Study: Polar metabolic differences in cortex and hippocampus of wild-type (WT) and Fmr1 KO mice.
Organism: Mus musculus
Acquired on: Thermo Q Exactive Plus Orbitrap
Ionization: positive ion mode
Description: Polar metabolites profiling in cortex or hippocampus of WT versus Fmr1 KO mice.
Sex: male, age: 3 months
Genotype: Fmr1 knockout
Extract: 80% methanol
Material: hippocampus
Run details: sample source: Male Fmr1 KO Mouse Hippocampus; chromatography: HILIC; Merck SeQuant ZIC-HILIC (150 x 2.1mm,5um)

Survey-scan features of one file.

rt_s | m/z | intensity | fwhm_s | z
196 | 312.362 | 6.4e4 | 32 | -
196 | 115.054 | 4.5e4 | 28 | -
196 | 274.274 | 3.9e4 | 7 | -
196 | 149.096 | 3.6e4 | 7 | -
198 | 148.043 | 4.3e5 | 16 | -
198 | 252.109 | 8.7e4 | 29 | -
198 | 212.083 | 7.9e4 | 10 | -
198 | 203.139 | 7.0e4 | 29 | -
198 | 169.086 | 5.7e4 | 43 | -
198 | 258.242 | 5.5e4 | 39 | -
199 | 103.956 | 5.8e5 | 12 | -
199 | 105.954 | 3.3e5 | 19 | -
199 | 236.027 | 8.1e4 | 25 | -
199 | 382.041 | 8.1e4 | 14 | -
199 | 177.041 | 7.8e4 | 28 | -
199 | 276.096 | 5.6e4 | 14 | -
199 | 118.091 | 4.8e4 | 26 | -
199 | 213.123 | 4.7e4 | 32 | -
199 | 222.112 | 4.6e4 | 15 | -
200 | 210.079 | 1.0e5 | 35 | -
200 | 193.095 | 7.0e4 | 30 | -
200 | 285.334 | 4.8e4 | 28 | -
200 | 166.123 | 4.6e4 | 26 | -
202 | 204.087 | 6.8e4 | 52 | -
202 | 235.080 | 5.9e4 | 29 | -
202 | 237.196 | 5.7e4 | 35 | -
202 | 344.181 | 5.0e4 | 25 | -
202 | 260.160 | 4.8e4 | 23 | -
203 | 264.268 | 5.9e5 | 7 | -
203 | 548.540 | 5.3e5 | 6 | 1
203 | 250.051 | 5.2e5 | 49 | 1
203 | 183.186 | 3.9e5 | 17 | -
203 | 284.294 | 3.8e5 | 6 | -
203 | 216.157 | 3.0e5 | 9 | -
203 | 278.038 | 2.6e5 | 16 | -
203 | 528.513 | 2.3e5 | 13 | -
203 | 409.271 | 2.2e5 | 10 | -
203 | 198.128 | 2.0e5 | 9 | -
203 | 133.076 | 1.4e5 | 10 | -
203 | 393.297 | 1.4e5 | 7 | -
203 | 280.036 | 1.3e5 | 13 | -
203 | 290.074 | 1.3e5 | 16 | -
203 | 152.071 | 1.2e5 | 29 | -
203 | 98.060 | 9.7e4 | 25 | -
203 | 292.072 | 8.2e4 | 12 | -
203 | 122.097 | 6.9e4 | 45 | -
203 | 186.076 | 6.4e4 | 32 | -
203 | 463.197 | 5.8e4 | 13 | -
203 | 136.087 | 5.6e4 | 52 | -
203 | 198.055 | 5.5e4 | 13 | -
203 | 280.263 | 5.3e4 | 12 | -
203 | 85.011 | 5.3e4 | 13 | -
203 | 206.154 | 5.2e4 | 16 | -
203 | 272.185 | 4.8e4 | 39 | -
203 | 143.081 | 4.7e4 | 42 | -
203 | 225.196 | 4.7e4 | 48 | -
203 | 288.955 | 3.8e4 | 10 | -
203 | 195.088 | 3.8e4 | 9 | -
203 | 251.070 | 3.3e4 | 26 | -
205 | 279.093 | 6.0e5 | 9 | -
205 | 86.097 | 6.0e5 | 7 | -
205 | 119.086 | 5.1e5 | 30 | -
205 | 168.069 | 4.8e5 | 7 | -
205 | 243.185 | 2.9e5 | 9 | -
205 | 129.048 | 1.4e5 | 10 | -
205 | 368.424 | 1.3e5 | 88 | 1
205 | 156.042 | 1.2e5 | 6 | -
205 | 109.101 | 6.9e4 | 32 | -
205 | 115.050 | 5.9e4 | 15 | -
205 | 261.121 | 5.7e4 | 28 | -
205 | 138.091 | 4.8e4 | 32 | -
205 | 139.087 | 4.5e4 | 26 | -
205 | 129.066 | 3.6e4 | 15 | -
206 | 116.071 | 4.9e5 | 39 | -
206 | 122.081 | 2.9e5 | 52 | -
206 | 435.167 | 2.3e5 | 16 | -
206 | 437.164 | 1.2e5 | 10 | -
206 | 444.404 | 9.9e4 | 16 | -
206 | 176.020 | 7.1e4 | 25 | -
206 | 126.066 | 7.1e4 | 33 | -
206 | 198.112 | 6.9e4 | 48 | -
206 | 151.087 | 6.6e4 | 22 | -
206 | 229.235 | 5.2e4 | 26 | -
206 | 206.067 | 4.1e4 | 25 | -
206 | 306.111 | 4.0e4 | 28 | -
206 | 294.144 | 4.0e4 | 22 | -
206 | 389.345 | 3.9e4 | 9 | -
206 | 202.216 | 3.6e4 | 13 | -
206 | 141.102 | 3.5e4 | 22 | -
206 | 128.082 | 3.2e4 | 17 | -
208 | 428.275 | 1.1e5 | 107 | -
208 | 140.082 | 8.7e4 | 29 | -
208 | 87.056 | 4.6e4 | 35 | -
208 | 166.050 | 4.3e4 | 20 | -
209 | 284.331 | 2.1e5 | 95 | -
209 | 204.123 | 9.1e4 | 51 | -
209 | 233.150 | 5.1e4 | 29 | -
209 | 149.082 | 3.7e4 | 15 | -
211 | 326.207 | 5.1e4 | 36 | -
211 | 256.300 | 4.3e4 | 35 | -
211 | 101.071 | 3.6e4 | 12 | -
211 | 263.106 | 2.8e4 | 12 | -
212 | 143.118 | 1.3e5 | 29 | -
212 | 286.103 | 3.6e4 | 19 | -
212 | 120.091 | 3.3e4 | 22 | -
214 | 73.077 | 2.7e5 | 6 | -
214 | 147.076 | 2.1e5 | 29 | -
214 | 151.061 | 1.5e5 | 16 | -
214 | 74.072 | 1.3e5 | 7 | -
214 | 85.076 | 1.2e5 | 19 | -
214 | 130.050 | 9.6e4 | 32 | -
214 | 126.091 | 6.8e4 | 88 | -
214 | 154.123 | 6.2e4 | 48 | -
214 | 171.157 | 4.5e4 | 20 | -
214 | 185.082 | 3.9e4 | 16 | -
214 | 168.138 | 3.6e4 | 22 | -
214 | 550.627 | 3.5e4 | 12 | -
214 | 357.213 | 3.5e4 | 26 | -
214 | 117.074 | 3.4e4 | 9 | -
214 | 271.226 | 3.1e4 | 13 | -
214 | 117.055 | 3.1e4 | 15 | -
214 | 212.128 | 3.0e4 | 13 | -
214 | 165.091 | 2.9e4 | 12 | -
215 | 134.081 | 3.5e5 | 23 | -
215 | 166.097 | 4.8e4 | 35 | -
215 | 120.056 | 4.1e4 | 19 | -
215 | 138.128 | 4.1e4 | 22 | -
215 | 274.274 | 3.6e4 | 9 | -
215 | 249.184 | 3.4e4 | 13 | -
216 | 142.086 | 2.2e5 | 38 | -
216 | 106.087 | 2.1e5 | 29 | -
216 | 365.207 | 9.5e4 | 52 | -
216 | 212.104 | 9.4e4 | 30 | -
216 | 212.085 | 9.4e4 | 39 | -
216 | 285.200 | 5.4e4 | 29 | -
216 | 232.167 | 5.1e4 | 45 | -
216 | 136.084 | 4.0e4 | 39 | -
216 | 174.149 | 3.8e4 | 32 | -
216 | 187.107 | 3.5e4 | 14 | -
218 | 103.956 | 2.8e5 | 6 | -
218 | 145.985 | 1.1e5 | 4 | -
218 | 154.061 | 9.3e4 | 28 | -
221 | 377.145 | 6.4e4 | 30 | -
221 | 253.216 | 4.5e4 | 38 | -
221 | 99.044 | 4.0e4 | 39 | -
222 | 113.035 | 2.6e5 | 25 | -
222 | 277.199 | 1.2e5 | 54 | -
222 | 272.078 | 1.1e5 | 38 | -
222 | 273.045 | 6.2e4 | 19 | -
222 | 146.027 | 4.7e4 | 15 | -
222 | 140.071 | 4.5e4 | 38 | -
222 | 536.164 | 3.6e4 | 17 | -
224 | 81.034 | 6.0e4 | 23 | -
224 | 183.101 | 5.3e4 | 49 | -
224 | 217.107 | 5.2e4 | 51 | -
224 | 178.131 | 4.6e4 | 33 | -
224 | 165.139 | 3.5e4 | 12 | -
225 | 103.956 | 4.7e5 | 6 | -
225 | 230.248 | 2.8e5 | 51 | -
225 | 105.954 | 2.3e5 | 6 | -
225 | 226.912 | 1.2e5 | 13 | -
225 | 113.071 | 1.0e5 | 41 | -
225 | 198.185 | 4.8e4 | 49 | -
225 | 129.066 | 4.1e4 | 12 | -
225 | 156.050 | 4.0e4 | 33 | -
225 | 150.091 | 3.9e4 | 22 | -
227 | 168.069 | 3.3e5 | 6 | -
227 | 98.072 | 2.6e5 | 6 | -
227 | 124.052 | 2.0e5 | 7 | -
227 | 121.040 | 8.4e4 | 32 | -
227 | 180.129 | 7.7e4 | 26 | -
227 | 286.237 | 6.4e4 | 43 | -
227 | 180.138 | 5.6e4 | 22 | -
227 | 134.118 | 5.2e4 | 26 | -
227 | 153.091 | 5.0e4 | 14 | -
227 | 274.165 | 4.9e4 | 17 | -
227 | 659.239 | 4.8e4 | 33 | -
227 | 226.180 | 4.5e4 | 22 | -
227 | 209.107 | 4.3e4 | 10 | -
227 | 195.088 | 4.1e4 | 13 | -
227 | 103.087 | 4.0e4 | 6 | -
227 | 140.107 | 3.4e4 | 10 | -
227 | 280.263 | 3.3e4 | 13 | -
227 | 208.133 | 3.2e4 | 7 | -
228 | 172.112 | 4.8e5 | 6 | -
228 | 191.085 | 2.4e5 | 4 | -
228 | 73.077 | 2.4e5 | 6 | -
228 | 435.166 | 2.2e5 | 9 | -
228 | 229.170 | 1.5e5 | 10 | -
228 | 240.102 | 1.3e5 | 35 | -
228 | 153.138 | 1.3e5 | 9 | -
228 | 118.123 | 1.2e5 | 20 | -
228 | 245.165 | 1.1e5 | 10 | -
228 | 188.107 | 8.3e4 | 12 | -
228 | 173.081 | 7.7e4 | 27 | -
228 | 144.102 | 7.3e4 | 16 | -
228 | 234.185 | 5.8e4 | 51 | -
228 | 136.076 | 5.7e4 | 46 | -
228 | 134.071 | 3.9e4 | 12 | -
228 | 185.092 | 3.7e4 | 9 | -
228 | 166.123 | 3.6e4 | 12 | -
228 | 160.901 | 3.4e4 | 14 | -
228 | 167.107 | 3.2e4 | 16 | -
229 | 268.057 | 1.3e5 | 13 | -
229 | 286.958 | 1.1e5 | 54 | -
229 | 196.064 | 5.7e4 | 29 | -
229 | 273.070 | 5.0e4 | 26 | -
229 | 186.124 | 3.2e4 | 20 | -
231 | 312.130 | 1.2e5 | 35 | -
232 | 168.065 | 3.9e5 | 25 | 1
232 | 161.096 | 9.1e4 | 126 | -
232 | 400.243 | 9.1e4 | 43 | -
232 | 283.103 | 4.7e4 | 12 | -
232 | 186.222 | 4.6e4 | 54 | -
234 | 151.061 | 1.9e5 | 27 | -
234 | 95.086 | 7.4e4 | 78 | -
234 | 268.153 | 7.1e4 | 13 | -
234 | 141.091 | 6.9e4 | 117 | -
234 | 343.295 | 6.5e4 | 14 | -
234 | 314.268 | 5.8e4 | 14 | -
234 | 163.075 | 5.6e4 | 39 | -
234 | 122.060 | 5.2e4 | 22 | -
235 | 150.055 | 4.4e5 | 23 | -
235 | 313.176 | 1.0e5 | 69 | -
235 | 268.249 | 7.8e4 | 16 | -
235 | 175.131 | 7.4e4 | 65 | -
235 | 260.160 | 5.1e4 | 10 | -
237 | 92.037 | 5.5e5 | 232 | 1
238 | 96.081 | 2.4e5 | 84 | -
238 | 411.094 | 1.5e5 | 13 | -
238 | 218.211 | 7.4e4 | 7 | -
238 | 73.028 | 6.1e4 | 29 | -
238 | 150.077 | 4.8e4 | 7 | -
238 | 124.039 | 4.3e4 | 42 | -
240 | 293.104 | 2.0e5 | 26 | -
240 | 136.056 | 1.1e5 | 14 | -
240 | 268.157 | 7.3e4 | 10 | -
240 | 241.179 | 6.3e4 | 58 | -
240 | 278.247 | 6.0e4 | 56 | -
240 | 371.327 | 6.0e4 | 10 | -
240 | 179.120 | 5.7e4 | 25 | -
241 | 119.086 | 5.2e5 | 17 | -
241 | 146.081 | 1.2e5 | 39 | -
241 | 121.029 | 7.8e4 | 72 | -
241 | 164.092 | 7.0e4 | 26 | -
242 | 73.077 | 2.9e5 | 7 | -
242 | 278.038 | 1.7e5 | 26 | -
242 | 85.076 | 1.4e5 | 20 | -
242 | 269.121 | 1.2e5 | 23 | -
242 | 136.067 | 1.0e5 | 17 | -
242 | 99.056 | 7.8e4 | 55 | -
242 | 101.116 | 7.2e4 | 61 | -
242 | 180.088 | 7.0e4 | 39 | -
242 | 138.091 | 5.1e4 | 14 | -
242 | 129.066 | 5.1e4 | 12 | -
244 | 150.112 | 5.4e5 | 33 | -
244 | 268.053 | 1.6e5 | 27 | -
244 | 189.123 | 1.0e5 | 94 | -
244 | 920.494 | 7.8e4 | 55 | -
244 | 213.123 | 6.0e4 | 16 | -
245 | 268.132 | 2.6e5 | 16 | -
245 | 268.046 | 9.5e4 | 19 | -
245 | 212.105 | 8.5e4 | 20 | -
247 | 172.112 | 6.1e5 | 4 | -
247 | 114.128 | 3.1e5 | 10 | -
247 | 268.149 | 2.9e5 | 23 | -
247 | 131.064 | 2.2e5 | 13 | -
247 | 191.085 | 2.0e5 | 13 | -
247 | 169.133 | 1.7e5 | 12 | -
247 | 94.065 | 1.6e5 | 22 | -
247 | 271.598 | 1.5e5 | 24 | -
247 | 99.092 | 1.4e5 | 20 | -
247 | 182.190 | 1.3e5 | 19 | -
247 | 191.164 | 8.3e4 | 39 | -
247 | 108.081 | 6.6e4 | 16 | -
247 | 136.075 | 6.3e4 | 27 | -
247 | 450.054 | 5.9e4 | 27 | -
247 | 123.092 | 5.6e4 | 12 | -
247 | 97.065 | 4.2e4 | 55 | -
248 | 168.069 | 5.3e5 | 7 | -
248 | 156.042 | 4.1e5 | 9 | -
248 | 115.087 | 2.1e5 | 7 | -
248 | 112.087 | 1.7e5 | 14 | -
248 | 169.061 | 1.5e5 | 36 | -
248 | 119.049 | 9.6e4 | 59 | -
250 | 284.196 | 2.9e5 | 159 | -
250 | 199.169 | 7.3e4 | 105 | -
251 | 119.035 | 4.0e5 | 36 | -
251 | 480.195 | 3.0e5 | 39 | -
251 | 170.081 | 1.9e5 | 46 | -
251 | 383.217 | 8.9e4 | 71 | -
251 | 115.095 | 7.7e4 | 26 | -
251 | 180.102 | 6.6e4 | 81 | -
251 | 137.068 | 5.5e4 | 30 | -
252 | 276.180 | 2.2e5 | 59 | -
252 | 290.086 | 9.6e4 | 23 | -
252 | 274.165 | 7.2e4 | 26 | -
252 | 179.120 | 6.4e4 | 26 | -
252 | 109.051 | 5.8e4 | 30 | -
254 | 268.080 | 3.3e5 | 24 | -
254 | 160.133 | 1.7e5 | 19 | -
254 | 240.142 | 1.1e5 | 131 | -
254 | 948.326 | 1.1e5 | 17 | -
254 | 137.071 | 9.1e4 | 23 | -
254 | 295.104 | 7.6e4 | 33 | -
254 | 219.186 | 7.3e4 | 12 | -
254 | 116.062 | 7.0e4 | 13 | -
254 | 142.159 | 5.3e4 | 39 | -
254 | 152.082 | 4.1e4 | 19 | -
255 | 268.084 | 6.2e5 | 30 | -
255 | 548.539 | 6.2e5 | 13 | -
255 | 264.268 | 5.9e5 | 6 | -
255 | 172.112 | 5.7e5 | 7 | -
255 | 146.980 | 5.7e5 | 10 | -
255 | 243.185 | 5.6e5 | 9 | -
255 | 183.186 | 5.5e5 | 6 | -
255 | 268.127 | 2.9e5 | 30 | -
255 | 371.081 | 2.9e5 | 33 | -
255 | 435.166 | 2.4e5 | 9 | -
255 | 213.138 | 2.4e5 | 12 | -
255 | 133.076 | 2.3e5 | 12 | -
255 | 229.170 | 2.3e5 | 7 | -
255 | 143.118 | 2.3e5 | 9 | -
255 | 129.048 | 2.1e5 | 6 | -
255 | 198.128 | 1.9e5 | 36 | -
255 | 116.107 | 1.8e5 | 32 | -
255 | 543.186 | 1.7e5 | 22 | -
255 | 200.143 | 1.6e5 | 10 | -
255 | 137.107 | 1.6e5 | 6 | -
255 | 127.123 | 1.5e5 | 6 | -
255 | 129.139 | 1.4e5 | 12 | -
255 | 373.079 | 1.1e5 | 43 | -
255 | 156.102 | 1.1e5 | 45 | -
255 | 284.961 | 1.1e5 | 69 | -
255 | 167.154 | 1.0e5 | 16 | -
255 | 202.122 | 1.0e5 | 16 | -
255 | 124.076 | 9.6e4 | 46 | -
255 | 159.157 | 9.5e4 | 135 | -
255 | 174.112 | 9.2e4 | 40 | -
255 | 122.071 | 9.1e4 | 17 | -
255 | 198.185 | 8.6e4 | 20 | -
255 | 219.174 | 7.5e4 | 124 | -
255 | 151.086 | 5.9e4 | 30 | -
257 | 91.055 | 5.5e5 | 65 | -
257 | 74.061 | 2.5e5 | 37 | -
257 | 495.200 | 1.9e5 | 24 | -
257 | 222.116 | 1.1e5 | 26 | -
257 | 105.954 | 1.0e5 | 9 | -
257 | 297.242 | 8.0e4 | 14 | -
257 | 181.064 | 7.9e4 | 43 | -
257 | 171.109 | 6.8e4 | 13 | -
257 | 197.128 | 5.8e4 | 35 | -
257 | 481.187 | 5.7e4 | 13 | -
257 | 152.107 | 5.1e4 | 35 | -
257 | 179.130 | 5.0e4 | 25 | -
257 | 223.096 | 4.8e4 | 19 | -
257 | 182.081 | 4.2e4 | 13 | -
258 | 128.954 | 1.7e5 | 26 | -
258 | 219.134 | 1.1e5 | 32 | -
258 | 489.212 | 7.6e4 | 29 | -
258 | 99.056 | 7.5e4 | 19 | -
258 | 125.082 | 4.0e4 | 19 | -
258 | 88.113 | 3.9e4 | 7 | -
260 | 257.113 | 1.3e5 | 32 | -
260 | 258.108 | 7.8e4 | 22 | -
260 | 196.133 | 7.7e4 | 39 | -
260 | 97.992 | 4.0e4 | 7 | -
261 | 178.131 | 6.9e4 | 17 | -
261 | 227.102 | 6.5e4 | 27 | -
263 | 136.067 | 1.5e5 | 29 | -
263 | 260.160 | 8.3e4 | 30 | -
263 | 148.043 | 6.7e4 | 23 | -
263 | 258.242 | 6.5e4 | 33 | -
263 | 175.131 | 5.1e4 | 19 | -
263 | 136.084 | 4.9e4 | 39 | -
264 | 126.066 | 3.4e5 | 25 | -
264 | 124.112 | 5.2e4 | 38 | -
264 | 948.327 | 4.8e4 | 30 | -
264 | 106.087 | 4.2e4 | 13 | -
265 | 400.243 | 7.6e4 | 66 | -
265 | 127.087 | 7.1e4 | 20 | -
265 | 112.062 | 6.2e4 | 14 | -
265 | 118.091 | 5.8e4 | 12 | -
265 | 90.018 | 4.2e4 | 10 | -
265 | 156.050 | 3.8e4 | 16 | -
267 | 139.050 | 5.3e5 | 20 | 1
267 | 246.114 | 2.4e5 | 25 | -
267 | 220.129 | 1.9e5 | 30 | -
267 | 212.104 | 1.1e5 | 13 | -
267 | 369.149 | 9.1e4 | 29 | -
267 | 338.341 | 8.3e4 | 62 | -
267 | 176.037 | 7.8e4 | 45 | -
267 | 264.081 | 5.3e4 | 23 | -
267 | 217.107 | 4.8e4 | 12 | -
267 | 397.218 | 4.7e4 | 20 | -
268 | 134.027 | 3.7e5 | 19 | -
268 | 191.048 | 3.2e5 | 23 | -
268 | 324.091 | 1.2e5 | 35 | -
268 | 220.143 | 1.1e5 | 27 | -
268 | 271.092 | 1.0e5 | 22 | -
